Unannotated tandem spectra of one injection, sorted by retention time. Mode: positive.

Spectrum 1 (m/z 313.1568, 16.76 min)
91.0390 25
149.0086 13
207.1227 5
217.1031 73
235.0436 52
253.1499 6
267.2274 5
281.3403 16
283.3497 7
295.1457 100

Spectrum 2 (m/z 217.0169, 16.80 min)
94.9642 14
154.9733 55
157.0167 100
157.9886 19
161.0411 35
173.0926 69
175.1161 37
175.9809 48
189.0571 26
199.0237 79

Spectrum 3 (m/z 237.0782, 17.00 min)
116.9677 34
134.9784 4
163.0990 2
195.0358 51
237.0790 100

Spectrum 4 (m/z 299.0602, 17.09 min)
114.9375 18
168.9976 14
199.0074 17
239.0053 28
243.1533 18
253.2051 24
263.1695 34
271.2009 13
281.1512 100
283.0023 45

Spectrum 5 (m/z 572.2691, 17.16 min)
104.1065 2
124.9372 2
167.9794 19
184.0729 15
185.0762 2
185.9899 9
375.2269 2
511.2180 18
529.2290 11
572.2704 100

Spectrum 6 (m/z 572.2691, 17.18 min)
167.8554 7
184.0816 7
511.2325 100
512.2314 25
553.3419 8
554.4278 16
555.4493 6

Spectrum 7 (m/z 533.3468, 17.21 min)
146.9814 8
176.9914 50
195.0024 100
240.8093 6
339.2886 61
357.4149 7
370.1728 6
441.2358 10
491.5796 8
500.9574 6

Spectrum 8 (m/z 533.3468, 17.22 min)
195.0134 53
390.4233 22
392.3768 20
441.3299 42
443.3494 100
473.2725 30
477.3106 20
515.4175 84
516.4133 33
524.9052 41

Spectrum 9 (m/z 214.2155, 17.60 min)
114.0367 54
128.1195 34
154.0907 30
157.1123 72
158.0123 45
179.1349 24
182.0436 40
185.8167 22
196.1396 100
197.0691 82

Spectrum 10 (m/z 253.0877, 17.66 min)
123.0131 14
151.0694 14
192.9301 30
194.9715 25
196.0853 23
207.1490 32
210.9446 31
217.1427 12
235.1412 100
236.1688 11

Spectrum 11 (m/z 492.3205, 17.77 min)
184.0191 6
380.3676 13
398.6602 5
419.2256 6
431.8398 9
436.2444 15
447.5164 6
474.4899 28
475.3546 100
483.9700 22

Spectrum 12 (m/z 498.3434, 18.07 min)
184.0728 100
185.0765 42
186.0772 31
498.3378 8

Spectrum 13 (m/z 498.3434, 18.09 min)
184.0158 75
185.0193 35
186.0074 28
478.4258 4
480.4029 100
481.4594 5

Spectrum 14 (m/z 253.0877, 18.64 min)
111.0449 16
123.0135 14
151.0601 13
193.0456 26
194.9721 42
196.0868 14
207.1498 16
211.0529 38
217.0921 17
235.0891 100

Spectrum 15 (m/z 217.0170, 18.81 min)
95.1057 9
129.0404 10
147.1731 9
155.0364 34
157.0074 100
161.0702 15
173.1365 96
175.9803 25
189.1380 15
199.1028 84

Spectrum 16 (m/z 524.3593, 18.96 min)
183.9788 100
184.9677 31
185.9798 26
339.2345 5
466.4692 4
506.3718 96

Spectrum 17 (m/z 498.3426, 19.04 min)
104.0336 8
184.0020 30
184.9876 12
186.0027 6
478.4696 5
479.3973 46
480.3732 100

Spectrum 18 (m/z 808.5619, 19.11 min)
518.3141 39
544.4647 65
623.6750 32
705.1993 91
706.3857 31
723.4133 32
749.5935 100
764.3848 38
790.5079 52
791.4520 50

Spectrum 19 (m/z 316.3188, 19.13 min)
117.0411 14
118.0251 12
222.2464 24
269.0138 12
270.1595 11
273.1916 12
284.2019 61
289.0484 11
298.2874 100
299.2379 44

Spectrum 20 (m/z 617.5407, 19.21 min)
461.4526 5
462.4849 10
463.4984 5
476.4819 11
477.4905 25
478.4599 13
502.5512 5
503.4886 48
504.5049 100
505.5070 42

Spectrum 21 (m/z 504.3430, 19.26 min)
174.1208 5
363.2875 100
445.3028 75
446.2793 10
486.3532 14

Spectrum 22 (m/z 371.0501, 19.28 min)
194.9676 29
259.0162 15
268.2683 10
294.9250 11
311.1891 12
315.2112 15
325.2423 9
328.9930 100
339.2821 36
353.2995 52

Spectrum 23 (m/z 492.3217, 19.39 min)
351.3061 19
474.4207 17
475.3288 100

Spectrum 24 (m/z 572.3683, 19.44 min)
183.9915 100
283.2225 6
554.4249 84
555.5524 5
557.5495 4

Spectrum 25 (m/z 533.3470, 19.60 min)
391.3888 23
392.2941 100
413.2796 21
472.3706 27
473.3860 24
477.3175 36
487.0257 45
515.6240 66
516.4407 32
524.9225 39

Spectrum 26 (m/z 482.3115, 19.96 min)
339.3340 26
340.3700 22
341.3371 100
464.4208 16
465.4115 11

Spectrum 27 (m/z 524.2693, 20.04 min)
104.1066 15
105.1099 5
167.9794 10
184.0728 39
185.0766 12
186.0773 8
463.2188 8
481.2294 4
506.3500 5
524.2706 100

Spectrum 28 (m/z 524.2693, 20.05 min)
168.0011 5
184.0231 22
185.0173 10
186.0844 6
339.3889 5
463.2642 46
505.4503 24
506.4327 100

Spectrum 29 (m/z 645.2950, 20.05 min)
286.9894 50
465.2336 100
645.2958 17

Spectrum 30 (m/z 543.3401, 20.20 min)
215.1096 15
283.2645 16
483.3144 23
485.3338 34
499.2169 23
507.4687 13
511.5824 15
525.4086 100
526.3665 24
534.9484 64

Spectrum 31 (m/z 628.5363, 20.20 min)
460.4106 26
583.5153 100
628.5360 24

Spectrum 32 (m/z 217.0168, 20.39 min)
119.1214 8
155.0729 49
157.0140 100
157.9995 17
161.0357 11
173.0744 46
175.0875 18
175.9756 23
189.1746 11
199.0490 69

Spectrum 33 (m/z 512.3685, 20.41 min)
185.0010 5
257.2433 5
258.0540 89
452.3829 5
454.4175 8
480.3780 100
494.3586 32
495.4097 93
503.2450 7
504.0010 6

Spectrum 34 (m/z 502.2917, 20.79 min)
104.1066 16
339.2885 11
441.2367 11
443.2520 100
459.2466 83

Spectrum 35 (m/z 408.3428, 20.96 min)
321.1028 24
335.3284 13
348.1865 22
361.3671 8
363.4385 22
376.3130 27
377.3561 13
378.2958 17
390.2918 100
391.3708 46

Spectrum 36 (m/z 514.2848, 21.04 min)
167.9794 24
453.2339 100
482.2613 4
514.2863 53

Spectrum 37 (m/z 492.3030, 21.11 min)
176.9078 5
194.9574 6
238.0359 47
431.2849 13
460.3342 100
474.3149 8

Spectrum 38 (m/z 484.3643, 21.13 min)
104.0235 100
105.0422 37
105.9926 8
424.3299 7
452.4528 5
465.3926 5
466.4329 23
467.4274 28

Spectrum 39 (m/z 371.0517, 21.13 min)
116.9675 14
195.0355 100
268.9489 8
310.9956 8
329.0067 8

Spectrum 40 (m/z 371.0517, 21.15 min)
195.0696 20
248.2427 13
294.9634 12
311.0543 12
315.1557 8
329.0215 72
339.3805 13
352.3790 16
353.2823 50
355.1306 100

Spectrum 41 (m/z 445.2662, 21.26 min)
128.9533 2
146.9814 21
147.0647 3
149.0447 6
324.9854 4
341.0169 19
357.0104 4
359.0268 7
401.2411 4
445.2669 100

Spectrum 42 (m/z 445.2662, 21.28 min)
341.1317 11
401.1353 8
427.3351 19
429.0648 100
436.8488 11

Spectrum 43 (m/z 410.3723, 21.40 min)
216.9158 8
350.3563 17
352.3758 12
369.1241 100
378.3964 13
379.3034 5
392.2945 36
393.2851 12

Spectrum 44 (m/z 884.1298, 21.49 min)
125.0956 11
153.0907 4
340.0035 100
510.0977 13
528.1075 12
797.5004 7

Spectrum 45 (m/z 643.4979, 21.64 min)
377.2520 6
378.2607 2
445.3147 32
475.3129 5
489.3766 13
501.3764 3
531.3748 47
557.4389 15
643.4992 100

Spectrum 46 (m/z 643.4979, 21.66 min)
378.2606 5
445.3150 16
475.3340 4
489.3913 6
531.3806 100
557.4188 20

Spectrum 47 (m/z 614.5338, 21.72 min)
460.4563 6
475.4329 100
501.4603 6
502.4850 55
503.4531 11
597.5367 7
614.5414 13

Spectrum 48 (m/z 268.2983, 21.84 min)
83.1161 19
97.0563 21
111.1478 28
136.0815 16
170.1407 19
198.1263 16
226.2588 16
233.2139 38
250.1762 99
251.2287 100

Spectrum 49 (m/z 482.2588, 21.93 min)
104.1066 99
167.9794 36
184.0729 15
421.2078 95
482.2606 100

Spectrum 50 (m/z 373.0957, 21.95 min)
266.9984 12
267.9988 7
268.9953 41
283.0464 5
283.2620 18
285.0093 12
286.0094 7
287.0059 41
357.0666 100

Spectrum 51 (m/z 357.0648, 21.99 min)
267.0598 18
268.0299 28
269.0077 100
287.0087 15
310.3727 12
325.3163 18
327.3248 88
338.3351 12
339.2770 31
341.1474 10

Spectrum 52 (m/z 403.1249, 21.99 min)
112.0742 6
135.0804 6
149.0593 26
231.9354 5
283.2623 100
284.2667 18
338.6852 6
347.1422 6
385.2975 7
403.1309 13

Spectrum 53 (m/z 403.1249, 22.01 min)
171.0667 68
283.2386 100
284.2236 22
329.2162 27
343.2864 12
345.2981 11
347.1371 27
375.4502 12
384.3674 19
385.3123 78

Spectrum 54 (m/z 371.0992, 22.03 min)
116.9676 16
149.0446 7
195.0357 82
266.9985 96
268.9495 7
281.0508 13
285.0090 98
299.0607 5
310.9961 5
355.0688 100

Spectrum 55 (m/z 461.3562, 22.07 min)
128.9536 4
145.9979 4
401.2388 10
418.2410 5
419.2513 100

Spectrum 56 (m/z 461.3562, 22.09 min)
351.3802 28
377.3612 18
401.3159 97
402.3185 16
418.5110 18
419.3209 100
430.3898 19
444.3716 71
445.2546 97
453.8753 11

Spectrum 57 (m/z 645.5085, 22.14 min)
154.1223 7
443.3355 7
461.4127 8
475.3979 14
490.3832 8
533.3840 17
542.4522 8
555.4596 74
584.5189 21
645.5095 100

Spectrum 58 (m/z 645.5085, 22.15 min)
475.4912 14
490.4012 16
491.4520 9
532.4446 29
533.3843 67
555.4937 43
584.5336 32
599.6035 10
627.5231 12
628.5247 100

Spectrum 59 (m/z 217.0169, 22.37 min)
111.0248 12
155.1230 52
157.0286 100
158.0052 10
161.0826 14
172.9998 66
175.0990 29
175.9206 44
189.1497 32
199.1591 51

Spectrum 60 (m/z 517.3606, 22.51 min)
429.5072 14
432.1042 14
441.4102 14
455.9648 23
457.2012 28
458.2984 42
459.4873 19
481.5087 12
499.3747 100
500.3840 20

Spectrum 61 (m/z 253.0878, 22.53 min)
58.9739 18
137.0286 10
193.0240 26
194.9979 44
196.0889 19
197.1382 11
207.1873 10
210.9799 65
217.2055 12
235.1387 100

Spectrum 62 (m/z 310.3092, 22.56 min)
111.0887 12
170.1737 12
184.1512 16
198.1569 24
212.1893 25
226.1900 23
240.1851 23
278.2510 47
292.2696 100
293.2141 26

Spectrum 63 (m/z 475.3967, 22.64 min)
209.1290 5
321.3030 25
363.3231 100
364.2915 8
403.4184 7
419.2940 6
460.4083 17

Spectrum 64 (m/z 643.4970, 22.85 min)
378.2537 20
445.3249 13
475.3202 20
490.4027 33
501.3463 11
531.3843 100
557.4826 86
587.4691 20
613.5970 34
625.5251 7

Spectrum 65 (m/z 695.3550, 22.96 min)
571.5714 17
635.5162 57
636.8181 16
637.6498 40
650.4279 16
651.4388 22
659.5233 18
676.8284 20
677.5494 100
678.5683 30

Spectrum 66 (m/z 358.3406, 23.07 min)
116.9734 18
302.2285 13
303.0493 14
311.3626 15
326.2085 59
327.3693 10
328.3752 100
340.3132 66
341.2571 18
358.3432 32

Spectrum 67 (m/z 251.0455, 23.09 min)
123.0670 22
149.0647 16
175.0877 18
176.9486 18
191.1756 18
193.1346 17
205.1712 10
215.1842 19
233.1774 100
234.2314 10

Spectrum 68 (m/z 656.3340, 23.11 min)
297.2514 4
301.3135 4
447.2951 4
596.5839 4
611.4758 7
638.6508 26
639.3897 100

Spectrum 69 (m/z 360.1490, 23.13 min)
91.0536 41
128.9529 21
149.0594 13
208.0819 5
268.2990 100
330.1605 8
331.1674 8
342.2776 54
344.1756 10
360.1501 5

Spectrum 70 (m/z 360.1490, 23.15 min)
149.1285 12
238.1416 10
268.2502 45
288.2513 11
304.3120 15
314.2398 15
324.2603 15
328.3047 13
342.3583 100
343.2181 13

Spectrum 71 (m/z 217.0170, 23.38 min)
121.1343 6
155.1331 33
157.0536 100
158.0419 7
159.0676 7
161.1706 13
173.0473 52
175.0961 18
176.0446 16
199.0447 62

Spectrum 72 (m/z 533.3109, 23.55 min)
392.4615 19
451.0988 16
460.9610 13
473.2704 38
474.3734 14
489.3006 13
515.4931 100
516.4565 26
524.8921 27
525.5256 12

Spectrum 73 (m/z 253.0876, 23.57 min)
59.0688 16
151.1003 11
193.0851 39
195.0224 49
196.1177 20
207.1721 15
210.9369 59
217.1804 11
235.1338 100
236.2341 13

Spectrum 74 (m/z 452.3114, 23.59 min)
298.2928 28
420.2914 4
434.3063 100
435.3811 61
452.3150 6

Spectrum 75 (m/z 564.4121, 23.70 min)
480.4182 100
481.4179 16
508.4002 39
509.4282 7
546.4987 5
547.4106 6

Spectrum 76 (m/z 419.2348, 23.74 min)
116.9652 36
193.0465 22
219.0814 8
221.0685 46
297.1483 100
401.3112 13

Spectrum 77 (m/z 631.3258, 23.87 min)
104.1065 47
454.9718 10
487.2782 73
546.3508 100

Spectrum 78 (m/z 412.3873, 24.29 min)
148.0530 4
338.4111 5
350.3788 6
352.3346 100
367.2606 5
382.3855 5
394.3292 39
395.3673 16

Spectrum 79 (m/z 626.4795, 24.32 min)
283.2088 38
514.4568 14
565.3655 4
566.2371 7
608.2301 17
609.4307 100

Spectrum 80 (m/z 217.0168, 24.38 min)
115.0303 5
129.0598 5
154.9854 34
157.0700 100
158.0255 9
159.1466 6
173.0254 56
175.1760 15
176.0154 11
199.1135 57

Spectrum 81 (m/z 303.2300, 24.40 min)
135.0800 3
149.0593 22
177.0906 4
191.1063 19
201.1270 4
217.1582 7
219.1375 5
233.1531 5
285.2207 5
303.2283 100

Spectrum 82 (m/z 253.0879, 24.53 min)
111.0465 12
137.0633 13
193.0712 42
194.9713 60
196.0978 21
207.1522 10
210.9512 77
217.1436 16
235.1752 100
236.2282 17

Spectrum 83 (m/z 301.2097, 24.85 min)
163.1307 11
213.1302 16
217.1402 12
240.2661 23
241.1537 13
255.2012 10
264.2548 9
269.2298 16
283.3013 100
284.2501 21

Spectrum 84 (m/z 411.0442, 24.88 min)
216.9787 100
328.3600 23
329.3492 6
346.3454 46
347.3440 15
378.3591 29
379.3699 13
380.3646 10
392.3778 10
393.2568 13

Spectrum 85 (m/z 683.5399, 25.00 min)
301.1787 44
355.1312 33
427.0904 35
429.1736 100
598.5920 40
623.3489 36
625.5146 34
647.6171 90
665.4797 85
666.3922 83

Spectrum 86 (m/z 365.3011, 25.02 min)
97.0130 30
207.2242 11
299.2992 11
305.3168 21
307.3379 24
309.1855 11
329.3827 16
335.3729 13
347.2922 100
348.2252 45

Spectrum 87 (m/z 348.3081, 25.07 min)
151.1382 44
152.1009 29
164.1600 15
230.1122 37
288.1436 18
290.3097 17
313.1494 23
316.3282 34
330.2683 100
331.3330 75

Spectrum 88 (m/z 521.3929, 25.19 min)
283.3251 18
433.3119 10
459.4791 12
461.3582 37
462.2307 18
463.4038 27
486.4098 11
503.4151 68
504.3427 31
521.3913 100

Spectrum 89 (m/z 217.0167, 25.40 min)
115.0570 8
135.0855 8
155.1197 43
157.0417 100
161.2036 9
173.0635 55
173.9483 8
175.1129 12
175.9819 13
199.1196 69

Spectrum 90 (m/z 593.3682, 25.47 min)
122.0708 100
205.1073 4
233.0849 13
329.1268 4
485.3827 4
513.3780 4
515.3396 24
593.3700 6

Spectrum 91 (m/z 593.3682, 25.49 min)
364.3585 19
513.4800 73
514.6531 17
515.4922 40
533.4731 17
535.3777 11
561.4340 100
562.4855 13
563.4729 22
575.3958 40

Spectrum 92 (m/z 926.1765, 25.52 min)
149.1320 19
167.1424 12
177.1267 4
340.0034 100

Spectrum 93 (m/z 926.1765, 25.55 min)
339.9827 12
551.4909 6
552.1697 100
570.1334 21
909.0454 7

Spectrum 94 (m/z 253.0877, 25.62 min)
58.9639 17
137.0556 9
151.1004 12
193.0160 32
194.9825 48
196.1537 19
211.0617 46
217.1642 13
235.0694 100
236.0290 8

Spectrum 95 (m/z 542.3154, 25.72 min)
167.9793 26
198.9737 5
481.2645 100
510.2911 5
542.3167 42

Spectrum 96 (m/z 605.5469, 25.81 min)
265.2022 31
267.2922 10
321.3178 6
521.2815 6
531.6903 6
545.3926 6
547.4144 9
587.5482 20
588.5795 11
605.5536 100

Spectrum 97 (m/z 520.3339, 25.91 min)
176.8687 6
194.8911 6
237.9432 41
459.2548 12
488.3062 100
502.3413 8
503.3523 8

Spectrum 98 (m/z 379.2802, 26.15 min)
165.1933 5
235.1471 5
291.3192 6
313.3767 9
318.3761 5
319.3088 11
323.3639 8
337.2759 6
347.3968 12
361.3388 100

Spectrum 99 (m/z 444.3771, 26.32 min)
128.9534 5
311.2937 100
341.0138 11
359.0289 5

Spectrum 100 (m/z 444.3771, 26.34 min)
176.8925 37
311.2764 100
341.0587 15
359.0262 9
384.3157 14
385.4498 9
402.3828 10
408.3473 8
426.4190 55
427.2555 30

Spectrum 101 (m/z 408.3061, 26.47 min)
220.1844 16
221.1604 93
222.1603 19
248.1380 16
249.2666 30
250.1718 100
266.1627 79
362.3447 69
376.3503 13
406.3715 19

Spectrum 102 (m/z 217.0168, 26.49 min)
115.0693 12
128.9429 7
155.0727 32
156.1504 8
156.9897 100
173.0105 52
175.0026 40
175.9727 24
189.1667 8
198.9362 55

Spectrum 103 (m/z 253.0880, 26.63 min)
59.0036 51
123.0930 14
151.0273 13
192.9691 48
194.9596 98
196.1567 28
210.9858 68
217.1511 18
235.1299 100
236.2240 17

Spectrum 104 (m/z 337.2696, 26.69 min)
169.1360 10
179.1640 9
235.2009 10
277.1168 13
281.1705 12
295.1000 12
301.3129 14
305.3377 12
319.3236 100
320.3886 12

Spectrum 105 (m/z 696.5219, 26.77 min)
171.0501 47
227.1461 100
638.5806 5
678.5325 10
679.5581 11

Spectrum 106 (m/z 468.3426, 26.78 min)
294.3148 59
295.3181 58
296.3213 100
312.3254 19
313.3292 22
314.3317 46
393.2946 5
394.2969 16
449.3209 6
450.3236 33

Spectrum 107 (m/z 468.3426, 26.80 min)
313.3810 13
314.3669 11
425.3094 10
449.4309 43
450.3904 100

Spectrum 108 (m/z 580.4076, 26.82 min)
496.3940 100
497.4284 17
524.4680 9
562.5277 11

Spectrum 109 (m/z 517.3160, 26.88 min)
251.1212 13
321.1568 62
323.2329 53
391.2942 13
432.0998 19
457.4076 22
461.2711 15
481.5324 16
499.4919 100
500.4265 37

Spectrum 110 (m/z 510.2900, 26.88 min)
104.1066 57
167.9794 33
184.0730 9
449.2389 86
510.2915 100

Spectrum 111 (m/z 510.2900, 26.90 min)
167.8514 10
449.2638 100
450.3580 6
492.4742 5

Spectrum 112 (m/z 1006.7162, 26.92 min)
273.1523 30
277.2280 100
291.1197 55
295.2129 82
333.2293 31
351.3086 42
641.4257 55
659.6034 38
989.7507 31
1006.7056 29

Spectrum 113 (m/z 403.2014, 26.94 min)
283.2494 5
291.1058 7
347.1733 100
348.2298 4
384.4179 7
385.4568 12

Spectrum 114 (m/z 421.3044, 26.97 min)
193.1651 6
337.2012 6
347.4131 8
361.3079 19
365.3522 9
375.4054 5
376.3567 11
389.3689 11
403.3848 100
404.3464 10

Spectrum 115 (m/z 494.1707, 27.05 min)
338.3132 8
339.3346 15
409.1467 9
420.4220 14
434.4005 12
447.5043 8
462.5635 17
475.4329 67
476.4214 100
477.3523 14

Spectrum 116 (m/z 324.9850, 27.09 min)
109.1010 1
212.1067 1
309.9629 1
324.9861 100

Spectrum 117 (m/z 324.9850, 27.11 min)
123.0081 24
137.0492 21
157.0404 10
265.1225 11
267.2117 10
289.2894 23
292.2702 10
293.3615 13
306.3480 38
307.2634 100

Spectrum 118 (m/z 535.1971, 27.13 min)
435.4002 11
452.7985 13
461.1556 20
474.5511 11
475.4647 37
491.7380 11
516.6071 18
517.5042 100
518.5537 22
527.0018 13

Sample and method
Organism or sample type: Homo sapiens
Acquired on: LTQ Orbitrap Velos
Study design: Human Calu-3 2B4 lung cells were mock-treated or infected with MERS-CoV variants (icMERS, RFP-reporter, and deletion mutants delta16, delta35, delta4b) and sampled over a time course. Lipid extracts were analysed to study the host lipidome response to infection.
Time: 0 hours
Material: Calu-3 2B4 cells
Method: lipidomics, positive mode
Treatment: MERS-CoV delta35 mutant infection
Study: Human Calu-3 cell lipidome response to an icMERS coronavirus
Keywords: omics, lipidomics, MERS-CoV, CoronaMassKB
